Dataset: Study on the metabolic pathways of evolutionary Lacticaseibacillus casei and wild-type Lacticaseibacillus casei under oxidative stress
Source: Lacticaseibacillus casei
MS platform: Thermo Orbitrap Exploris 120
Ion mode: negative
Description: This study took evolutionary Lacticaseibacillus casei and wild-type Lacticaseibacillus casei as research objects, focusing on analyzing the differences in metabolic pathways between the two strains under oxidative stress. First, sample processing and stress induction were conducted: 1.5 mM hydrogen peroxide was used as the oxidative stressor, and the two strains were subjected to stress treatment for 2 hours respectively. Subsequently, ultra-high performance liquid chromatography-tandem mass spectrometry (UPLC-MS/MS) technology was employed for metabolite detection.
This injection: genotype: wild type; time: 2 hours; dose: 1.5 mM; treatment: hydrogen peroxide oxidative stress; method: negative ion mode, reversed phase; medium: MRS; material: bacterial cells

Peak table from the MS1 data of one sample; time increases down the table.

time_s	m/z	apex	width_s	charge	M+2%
31	178.9490	9.1e5	3	-	-
31	292.9293	8.6e5	2	1	-
31	602.8827	8.1e5	2	1	60
31	531.8728	7.3e5	2	-	-
31	406.9096	6.8e5	2	-	-
31	488.9022	6.5e5	2	-	-
31	662.8319	6.1e5	2	1	55
31	504.8796	6.1e5	2	1	-
31	520.8928	4.9e5	2	1	-
31	760.8350	4.8e5	2	-	-
31	506.8686	4.8e5	3	1	46
31	776.8131	4.6e5	2	1	64
31	634.8357	4.6e5	2	1	59
31	761.8370	4.4e5	2	-	-
32	433.8697	3.2e6	2	-	-
32	146.9612	2.4e6	3	-	-
32	293.8831	2.0e6	2	1	41
32	305.9086	1.6e6	3	-	-
32	547.8502	1.4e6	2	-	-
32	244.9640	1.2e6	3	1	31
32	449.8469	9.1e5	2	-	-
32	280.9047	8.1e5	3	-	-
32	312.9031	7.7e5	2	-	-
32	435.8672	6.4e5	2	1	-
32	314.8999	5.6e5	2	-	-
32	423.8409	4.6e5	2	-	-
32	308.9068	4.2e5	2	-	-
32	145.9417	2.5e6	3	-	-
32	487.0394	1.5e6	1	-	-
32	616.9971	1.1e6	1	-	-
32	632.9747	1.0e6	1	-	-
32	488.0408	8.9e5	1	-	-
32	533.9700	8.0e5	1	-	-
32	316.1002	7.2e5	2	-	-
32	618.9951	7.0e5	1	-	-
32	334.8648	6.7e5	2	-	-
32	489.0372	6.3e5	1	-	-
32	601.0188	5.7e5	2	-	-
32	389.0364	2.9e6	1	1	16
32	503.0169	2.8e6	1	1	32
32	518.9941	1.6e6	1	-	-
32	405.0140	1.4e6	1	-	-
32	404.0122	1.1e6	1	-	-
32	291.0511	6.0e5	1	-	-
32	179.9028	5.9e5	2	-	-
32	275.0727	5.8e5	1	-	-
32	101.9519	5.6e5	3	-	-
32	359.0425	4.3e5	1	-	-
33	275.0562	3.2e6	1	-	-
33	356.9237	2.0e6	1	-	-
33	202.1197	2.0e6	2	1	-
33	290.0314	1.9e6	1	-	-
33	178.9778	1.8e6	1	-	-
33	206.9727	1.8e6	1	-	-
33	375.1257	1.5e6	1	-	-
33	230.1258	1.3e6	2	-	-
33	340.9462	1.3e6	1	-	-
33	216.1354	1.2e6	3	-	-
33	161.0932	9.8e5	3	-	-
33	245.0629	9.6e5	1	-	-
33	274.1410	9.0e5	2	-	-
33	246.1460	8.5e5	2	-	-
33	232.1303	8.2e5	2	-	-
33	222.0373	7.1e5	1	-	-
33	470.9042	6.7e5	1	-	-
33	333.1416	6.6e5	2	-	-
33	323.1461	6.4e5	2	-	-
33	359.1785	5.9e5	1	-	-
33	331.1625	5.6e5	1	-	-
33	473.0018	5.4e5	1	-	-
33	486.8817	5.4e5	1	-	-
33	347.1572	5.2e5	2	-	-
33	299.0229	4.8e5	1	-	-
33	364.1725	4.8e5	2	-	-
33	437.1090	4.5e5	1	-	-
33	289.1518	4.4e5	2	-	-
33	287.0848	2.1e6	1	-	-
33	211.0837	1.7e6	3	-	-
33	343.0431	1.5e6	1	-	-
33	293.1355	1.4e6	2	-	-
33	303.0624	1.4e6	1	-	-
33	225.0994	1.2e6	3	-	-
33	257.9190	1.1e6	1	-	-
33	239.1151	8.0e5	2	-	-
33	378.1881	5.4e5	2	-	-
33	217.1193	4.9e5	2	-	-
33	309.1669	4.8e5	1	-	-
33	310.9309	2.6e6	1	-	-
33	355.0720	1.8e6	1	-	-
33	395.0534	1.8e6	1	-	-
33	463.0416	1.7e6	1	-	-
33	479.0172	1.4e6	1	-	-
33	423.0597	1.4e6	1	-	-
33	411.0303	1.2e6	1	-	-
33	531.0288	1.1e6	1	-	-
33	325.9064	1.0e6	1	-	-
33	547.0048	9.7e5	1	-	-
33	371.0494	9.2e5	1	-	-
33	439.0357	9.1e5	1	-	-
33	264.1466	8.0e5	2	-	-
33	491.0472	7.8e5	1	-	-
33	270.1072	7.7e5	2	-	-
33	145.0983	5.4e5	4	-	-
33	336.0295	4.9e5	1	-	-
33	284.1228	4.8e5	2	-	-
33	314.1334	4.3e5	2	-	-
33	378.9165	2.9e6	1	-	-
33	443.1263	1.9e6	2	1	-
33	229.0806	1.7e6	3	-	-
33	446.9039	1.5e6	1	-	-
33	430.9282	1.3e6	1	-	-
33	514.8914	1.2e6	1	-	-
33	394.8911	1.1e6	2	-	-
33	393.8937	1.0e6	1	-	-
33	102.9568	9.8e5	3	-	-
33	369.1980	9.0e5	3	-	-
33	582.8784	8.5e5	1	-	-
33	507.0231	8.5e5	1	-	-
33	614.9922	7.7e5	1	-	-
33	361.1228	7.4e5	2	-	-
33	498.9160	7.3e5	1	-	-
33	297.0680	7.2e5	3	-	-
33	462.8789	7.0e5	2	-	-
33	437.1852	6.6e5	3	-	-
33	350.1557	5.3e5	3	-	-
33	157.0118	5.3e5	3	-	-
33	293.0869	4.8e5	3	-	-
33	279.0712	4.8e5	3	-	-
33	642.9987	4.3e5	1	-	-
33	630.9657	4.1e5	1	-	-
34	485.0352	2.2e6	2	1	-
34	511.1136	9.3e5	2	-	-
34	530.8663	8.3e5	1	-	-
34	426.0118	8.1e5	3	-	-
34	505.1730	6.4e5	2	-	-
34	598.8530	6.2e5	2	-	-
34	666.8412	5.7e5	2	-	-
34	244.0317	5.4e5	3	-	-
34	365.0555	5.2e5	2	-	-
34	650.8664	5.0e5	1	-	-
34	579.1005	5.0e5	2	-	-
34	613.1418	4.5e5	1	-	-
34	238.9317	4.2e5	2	-	-
34	581.0294	2.4e6	3	-	-
34	349.0603	2.4e6	2	1	-
34	417.0479	2.0e6	2	1	-
34	290.0372	1.7e6	3	-	-
34	281.0731	1.7e6	2	-	-
34	649.0171	1.3e6	3	-	-
34	577.9605	7.6e5	3	-	-
34	493.9988	6.4e5	2	-	-
34	663.0613	5.0e5	2	-	-
34	833.0779	4.8e5	1	-	-
34	573.1607	4.8e5	3	-	-
34	645.9486	4.7e5	2	-	-
34	908.9340	4.6e5	1	-	-
34	697.1024	4.6e5	1	-	-
34	199.0700	4.4e5	3	-	-
34	765.0902	4.3e5	1	-	-
34	501.0094	2.4e6	2	-	-
34	433.0219	1.7e6	2	-	-
34	720.9452	1.6e6	2	-	-
34	365.0341	1.1e6	3	-	-
34	772.9591	1.1e6	2	-	-
34	527.0872	8.0e5	2	-	-
34	373.9985	7.7e5	2	-	-
34	840.9450	7.6e5	1	-	-
34	391.1125	6.7e5	3	-	-
34	448.9960	6.7e5	2	-	-
34	312.0192	6.6e5	3	-	-
34	924.9072	6.6e5	1	-	-
34	680.8458	6.0e5	1	-	-
34	654.9578	5.5e5	1	-	-
34	629.1147	4.2e5	2	-	-
35	636.9841	2.3e6	2	1	-
35	568.9966	2.2e6	2	-	-
35	704.9712	1.9e6	2	-	-
35	652.9576	1.8e6	2	-	-
35	788.9321	1.5e6	2	-	-
35	584.9699	1.4e6	2	-	-
35	800.9652	1.2e6	2	-	-
35	516.9834	1.2e6	2	-	-
35	856.9202	1.2e6	2	-	-
35	358.0245	1.1e6	3	-	-
35	668.9307	9.4e5	1	-	-
35	872.8927	9.2e5	2	-	-
35	804.9042	9.1e5	2	-	-
35	888.8662	8.3e5	2	-	-
35	459.1000	7.9e5	3	-	-
35	940.8815	6.9e5	1	-	-
35	595.0743	6.3e5	1	-	-
35	784.9920	5.2e5	2	-	-
35	593.9345	5.0e5	2	-	-
35	453.1592	4.3e5	3	-	-
35	525.9470	4.2e5	2	-	-
35	840.7821	3.1e6	2	-	-
35	680.9644	3.0e6	2	1	17
35	788.7686	3.0e6	2	1	28
35	824.8080	2.9e6	2	1	19
35	740.8469	2.7e6	2	-	-
